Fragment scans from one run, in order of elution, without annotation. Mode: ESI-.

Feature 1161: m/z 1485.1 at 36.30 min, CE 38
1426.0:999 699.6:977 727.5:795 1423.9:777 1426.9:545 1425.1:451 728.5:211 831.4:188 700.5:169 725.9:162 863.4:117 860.6:109 1428.1:98 445.4:98 835.6:91 417.3:85 1416.0:85 1366.2:76 1284.0:73 859.5:70 1240.8:64 418.1:63 755.8:63 836.7:61 1130.6:61 861.8:60 864.7:59 1465.3:57

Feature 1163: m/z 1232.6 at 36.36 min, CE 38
1185.5:999 1163.5:650 1186.6:555 1164.6:396 759.7:15 1213.3:13 1146.6:11 1198.7:11 1195.0:10

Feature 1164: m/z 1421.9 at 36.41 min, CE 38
829.5:999 857.7:110 1157.7:97 830.5:82 903.6:50 565.3:44 1303.4:43 1353.0:42 1185.5:39 1167.8:36 1383.6:34 1385.3:33 802.9:30 525.1:30 417.3:29 1145.3:26 1385.9:22 801.6:21 547.4:21 1304.9:20 753.5:19 1326.0:19 1235.1:18 593.4:18 1364.2:18

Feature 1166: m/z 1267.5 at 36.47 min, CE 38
1231.1:999 927.2:450 881.6:414 1139.2:410 1232.9:396 1209.1:375 1148.7:368 1221.5:362 1087.8:357 1150.5:354 745.8:351 1130.3:340 1198.4:323

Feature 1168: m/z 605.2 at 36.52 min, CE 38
483.2:999 485.2:651 484.2:322 511.2:265 486.2:224 409.1:207 536.7:189 587.3:143 537.6:135 605.3:123 468.5:110 588.2:105 467.2:88 213.1:76 512.3:68 561.3:58 410.1:49 391.3:45 268.8:45 211.0:30 585.5:30 469.7:30 407.3:27 455.1:27 569.1:26 563.2:25 289.3:24 478.1:23

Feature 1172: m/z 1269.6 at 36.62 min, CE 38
1232.8:999 1142.9:709 1132.7:546 1200.9:511 1152.9:495 574.8:489 1200.0:487 1252.7:477 1233.6:468 1211.0:377 1230.4:377 1212.8:372 1167.2:360 794.6:351 790.9:329 523.9:322 1040.1:320 1234.5:312 1231.2:304 786.7:293

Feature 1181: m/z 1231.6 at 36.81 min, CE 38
1185.6:999 1163.7:803 1185.0:198 1163.0:57 1162.0:26 1167.7:18 1105.0:16 1194.2:14 1113.6:14 1095.7:13 968.5:13 1112.4:12 1094.1:12 1094.8:11 1103.2:11 1101.9:10 1038.0:10

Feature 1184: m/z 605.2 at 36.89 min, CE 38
483.1:999 485.3:571 484.2:460 536.8:354 511.1:284 409.1:215 486.3:184 537.8:165 587.2:161 605.3:157 467.1:128 588.2:101 268.9:88 468.2:82 512.2:79 468.8:62 213.1:58 455.3:57 561.2:51 545.2:45 391.3:45 568.7:39 469.6:35 559.0:33 410.3:30 563.3:30 488.8:29 547.1:28

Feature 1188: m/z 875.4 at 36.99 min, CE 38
839.5:999 806.6:226 748.8:44 738.7:41 790.4:38 856.5:30 758.7:30 816.7:30 807.7:29 742.8:29 817.6:23 815.9:22 789.7:17 814.8:15 743.7:15 739.7:15 779.4:15 738.1:13 591.5:12 568.8:12 747.8:12 528.6:11 757.9:11 831.1:11 857.8:11 813.2:10 671.2:10

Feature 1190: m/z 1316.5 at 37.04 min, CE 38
1199.5:999 1200.6:712 1164.7:443 1280.4:380 1279.5:375 1163.7:260 1198.2:208 1278.9:100 1257.9:84 1247.7:73 1248.4:64 1210.4:59 1228.3:58 1079.0:43 461.5:43 835.6:43 968.3:41 1024.2:40 1277.6:35 1261.6:35 844.0:35 1226.0:34 1272.4:34

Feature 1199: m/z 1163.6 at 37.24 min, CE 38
983.5:999 1001.5:635 984.6:336 821.5:246 1002.6:216 839.5:188 822.4:85 840.5:50 803.5:39 1145.5:19 909.5:18 804.5:16 677.4:11 910.5:10

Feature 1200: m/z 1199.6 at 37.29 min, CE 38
1163.6:999

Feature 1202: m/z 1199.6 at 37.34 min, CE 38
1163.5:999

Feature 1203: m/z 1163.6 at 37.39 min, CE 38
983.5:999 1001.5:591 984.5:360 821.4:246 1002.6:236 839.5:183 822.4:87 840.6:65 803.4:46 909.6:22 677.5:16 804.5:10

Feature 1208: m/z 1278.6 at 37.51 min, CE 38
1210.2:999 1209.5:892 1160.1:885 1210.8:791 1232.0:699 1224.3:573 1034.1:550 1083.2:460 1258.0:454 781.7:444 972.3:422 581.7:408 1030.1:401 1141.9:386

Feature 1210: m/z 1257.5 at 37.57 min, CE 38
1223.5:999 1221.4:707 1222.5:556 1201.4:155 1163.6:122 1199.9:65 1164.7:50 1185.5:29 1165.5:29 1199.0:23 1190.6:21 1186.4:20 1065.1:20 1225.2:16 1133.3:10

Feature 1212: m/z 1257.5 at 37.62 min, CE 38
1223.5:999 1221.5:731 1222.6:728 1163.6:192 1164.6:81 1201.5:74 1199.6:73 1200.6:68 1165.7:44 1187.2:21 1185.3:19 1055.1:16 1186.1:15 1242.1:12 1191.0:12

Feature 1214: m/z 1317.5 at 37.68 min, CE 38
1201.3:999 1199.5:970 1281.5:712 1163.5:703 1200.4:555 1280.4:374 1165.4:264 1202.1:249 1279.2:229 1164.5:108 1026.3:102 1259.6:92 1248.9:87 676.7:56 1157.9:52 1256.3:51 966.1:46

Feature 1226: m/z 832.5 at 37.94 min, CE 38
738.4:999 736.5:355 772.6:207 764.5:191 771.6:112 696.7:72 735.7:70 696.0:65 706.7:61 763.4:50 706.0:40 570.6:39 705.4:33 773.9:29 704.4:26 560.7:22 774.7:20 638.6:20 568.8:19 281.4:19 703.8:17 716.6:16 797.3:16 713.4:14 587.4:14 580.6:13 814.5:13 770.4:12

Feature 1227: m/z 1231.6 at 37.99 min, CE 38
1185.5:999 1163.7:605 1163.0:90 1211.0:32 1186.2:24 1194.6:21 1094.5:17 1213.9:15 1187.3:14 1132.1:13 1026.7:13 1177.5:12 1174.7:12 1171.1:11 1172.3:10 1192.6:10 1037.0:10

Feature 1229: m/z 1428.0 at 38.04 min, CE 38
699.6:999 671.1:677 1369.1:557 1359.3:331 1369.7:305 835.7:285 671.8:278 807.6:271 1367.9:269 832.3:191 1251.7:187 1408.2:167 1407.3:161 435.2:154 485.0:148 1309.4:144 1163.5:144 417.3:136 1390.1:123 1360.4:113 698.9:110 1381.5:105 697.5:100 1147.5:99 1186.8:97 1145.7:92 1143.9:92 1291.1:92

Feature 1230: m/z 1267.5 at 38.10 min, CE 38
1072.7:999 1249.5:961 1150.8:646 1121.1:643 960.3:536 1114.0:530 1198.6:519 1231.3:507 1062.3:502 1194.7:446 1048.1:440 1247.8:389 1205.3:362 1063.0:357

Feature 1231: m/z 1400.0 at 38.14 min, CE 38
671.4:999 1331.0:551 1206.1:514 835.3:483 779.9:416 1363.2:407 1263.0:334 807.2:305 1223.8:275 1361.1:269 407.5:249 1328.0:240 1239.3:221 585.8:202 1341.8:197 701.7:194 1342.8:191 1369.3:188 562.7:181 643.5:172 1145.3:171 1379.0:170 726.0:167

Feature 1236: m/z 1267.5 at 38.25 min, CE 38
1198.2:999 1199.2:928 1250.2:709 1151.5:685 1110.2:646 1229.1:602 824.4:539 1232.8:496 1017.5:436 1149.4:428

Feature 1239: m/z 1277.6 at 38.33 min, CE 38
1216.9:999 1161.0:716 1150.8:482 1140.8:459 1159.0:422 1152.4:374 1208.6:355 1209.2:354 1217.8:324 1042.7:309 1230.8:308 1163.7:305 796.6:278 612.2:265

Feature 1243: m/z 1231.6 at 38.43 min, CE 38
1185.5:999 1163.6:617 1104.4:30 1162.2:20 1094.4:20 1194.2:16 1095.6:14 1203.2:11 383.7:11

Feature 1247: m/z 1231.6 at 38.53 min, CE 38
1185.5:999 1163.5:662 1164.2:12 1114.2:12 946.0:11

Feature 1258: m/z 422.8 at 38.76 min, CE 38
286.8:999 354.7:329 296.8:229 379.2:71 328.8:63 403.2:49 337.3:45 365.1:42 219.0:38 406.3:37 405.4:32 362.3:32 400.3:28 363.1:28 359.0:26 326.7:24 351.1:24 211.1:19 302.1:18 407.3:18 308.5:17 395.2:17 360.1:16 380.1:16 408.4:15 352.2:15 339.1:15 253.0:15

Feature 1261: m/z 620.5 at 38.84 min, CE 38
562.6:999 504.7:594 552.6:526 502.6:397 560.6:332 484.7:314 551.5:139 500.9:78 483.7:77 494.8:73 577.3:66 561.6:55 482.8:46 593.2:44 576.6:44 492.4:41 416.6:35 268.9:30 602.3:30 266.8:29 584.5:28 601.1:27 491.2:27 348.6:27 603.1:26 574.5:25 604.5:25 566.5:25

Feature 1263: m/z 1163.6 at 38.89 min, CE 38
983.5:999 1001.5:558 984.6:318 821.4:259 1002.5:206 839.5:163 822.5:74 840.6:50 803.4:46 909.4:18 804.6:15 677.4:12 910.5:11

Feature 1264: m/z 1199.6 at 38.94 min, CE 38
1163.6:999

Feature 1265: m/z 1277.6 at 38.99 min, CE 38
1258.2:999 1097.4:817 1237.2:710 1163.6:606 519.2:591 1218.2:559 1208.8:457 1151.2:398 1208.2:393 1242.8:382 1232.6:359 1219.3:350 862.5:345 1150.5:342 970.3:336 1072.8:330 1087.2:320 1260.5:319

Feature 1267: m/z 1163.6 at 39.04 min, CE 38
983.5:999 1001.5:671 984.6:344 821.4:287 1002.6:218 839.5:188 822.5:90 840.5:69 803.4:46 1145.4:22 804.5:18 909.6:14 677.4:13

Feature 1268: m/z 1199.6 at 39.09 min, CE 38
1163.5:999

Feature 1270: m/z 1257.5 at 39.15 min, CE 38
1221.4:999 1220.8:127 1199.5:106 1163.5:105 1222.1:19 1185.8:13 1120.9:13

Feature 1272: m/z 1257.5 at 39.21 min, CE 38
1221.4:999 1163.6:114 1199.5:95 1185.6:39

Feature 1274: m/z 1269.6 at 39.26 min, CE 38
1211.3:999 1153.0:979 1205.9:858 1208.9:585 933.6:550 1064.7:519 1133.1:410 512.1:397 1084.5:390 1225.2:386 1036.1:360 1157.0:355

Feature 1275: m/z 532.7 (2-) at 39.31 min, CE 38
464.7:999 396.7:139 406.5:91 404.8:66 489.2:30 270.8:27 280.9:25 289.0:22 465.7:20 515.3:20 255.4:18 516.3:17 278.9:17 328.9:16 416.7:16 496.6:16 268.9:16 513.1:15 473.3:15 488.3:15 514.2:14 414.5:13 266.8:13 447.3:13 297.0:12 474.5:11 491.4:10

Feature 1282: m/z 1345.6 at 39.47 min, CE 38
1283.1:999 1202.2:805 1108.7:560 893.2:525 1281.1:489 1282.1:366 1069.7:352 1308.4:339 701.7:335

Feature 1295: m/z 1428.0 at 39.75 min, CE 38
699.2:999 1324.1:787 671.4:699 807.4:640 1390.9:605 1370.0:588 801.8:475 583.3:421 1007.8:414 1301.4:367 1300.0:329 830.9:327 435.4:323 1164.8:298 1409.5:280

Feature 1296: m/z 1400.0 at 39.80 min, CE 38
671.5:999 1363.7:427 1331.2:382 1362.6:316 1092.2:252 1361.4:216 835.6:210 643.6:207 1263.1:206 807.2:200 688.4:194

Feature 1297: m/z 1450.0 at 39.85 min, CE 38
857.7:999 829.4:671 1380.8:477 1395.0:393 1185.8:309 1232.5:303 855.4:282 1240.8:251 1357.2:225 1402.1:218 1331.0:203 1336.8:176 1270.2:176

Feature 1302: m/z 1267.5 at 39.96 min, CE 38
1199.0:999 1248.8:698 1230.7:479 1222.5:435 1003.4:351 1142.4:291 960.5:278 1220.8:274 1149.4:270 1014.5:265 1249.9:249

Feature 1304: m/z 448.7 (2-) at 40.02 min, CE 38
330.7:999 332.7:474 381.4:401 328.8:329 313.4:265 270.9:256 272.9:229 389.2:217 322.8:178 268.9:131 411.4:120 212.9:114 312.7:111 412.2:110 380.5:107 413.1:107 428.9:103 421.2:97 388.2:90 390.5:84 323.5:80 404.5:77 361.3:67 274.9:61 379.7:61 405.4:61 387.4:55 406.6:54

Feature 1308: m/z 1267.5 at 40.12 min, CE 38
1231.3:999 1233.0:520 1140.8:384 1067.6:360 1230.3:329 1083.0:310 1138.9:307 1062.6:306 1199.8:301 1250.4:299 1249.1:289 889.5:287 1207.4:287 1199.0:276 988.2:263 1247.1:243

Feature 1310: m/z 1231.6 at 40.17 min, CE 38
1185.5:999 1163.7:667 1162.9:51 1195.5:18 1095.3:17 1196.4:12 1193.7:11 1104.2:11

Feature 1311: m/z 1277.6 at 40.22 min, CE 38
1257.2:999 1219.1:890 1140.6:832 988.7:604 1083.3:599 1227.2:505 1209.1:470 1020.6:407 581.5:383

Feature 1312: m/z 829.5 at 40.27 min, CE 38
760.6:999 734.5:455 692.6:362 702.7:230 761.5:223 769.1:152 770.6:115 732.5:102 703.6:93 700.7:76 711.1:63 792.9:59 713.2:54 564.5:50 775.8:48 812.9:44 771.6:43 775.1:42 701.7:39 813.9:36 634.3:36 744.6:30 767.7:30 783.1:29 693.7:27 712.1:26 738.8:25 709.8:25

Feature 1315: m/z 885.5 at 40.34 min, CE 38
816.4:999 839.5:591 748.6:431 817.7:336 817.0:244 749.4:203 758.9:166 790.5:127 869.3:122 800.2:79 612.9:74 824.7:70 510.6:68 868.6:65 767.3:65 885.3:63 825.5:60 826.6:60 849.0:59 800.9:58 829.0:57 777.0:54 306.2:52 680.8:51 759.7:46 865.3:46 578.6:46 827.4:42

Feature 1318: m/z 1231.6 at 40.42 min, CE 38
1185.6:999 1163.6:765 1184.9:59 1162.3:36 1194.5:21 1115.4:15 1197.8:13 1026.1:12 1187.1:12 1104.3:12 1210.7:11 1095.3:11

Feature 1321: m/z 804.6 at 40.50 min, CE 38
744.5:999 736.4:352 678.5:92 668.8:69 766.3:55 688.8:55 677.8:50 767.5:37 688.0:37 745.8:36 686.7:36 676.6:36 600.8:35 686.0:33 786.6:31 562.5:31 787.6:29 667.2:25 737.3:24 746.5:21 493.4:21 747.4:20 768.5:19 618.7:19 758.2:17 281.4:17 570.8:16 719.4:15

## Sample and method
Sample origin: Homo sapiens
Mass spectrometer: Thermo LTQ XL
Material: LAT1-4F2hc complex purified from HEK cells
Genotype: wild type
Treatment: untreated
Method: reversed phase C18, LC-MS/MS, Thermo LTQ XL
This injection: chromatography: Reversed phase; Thermo Acclaim PepMap 100 C18 (150 x 0.007 mm, 3um, 100A)
Data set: LAT1-4F2hc Lipidomics
Repository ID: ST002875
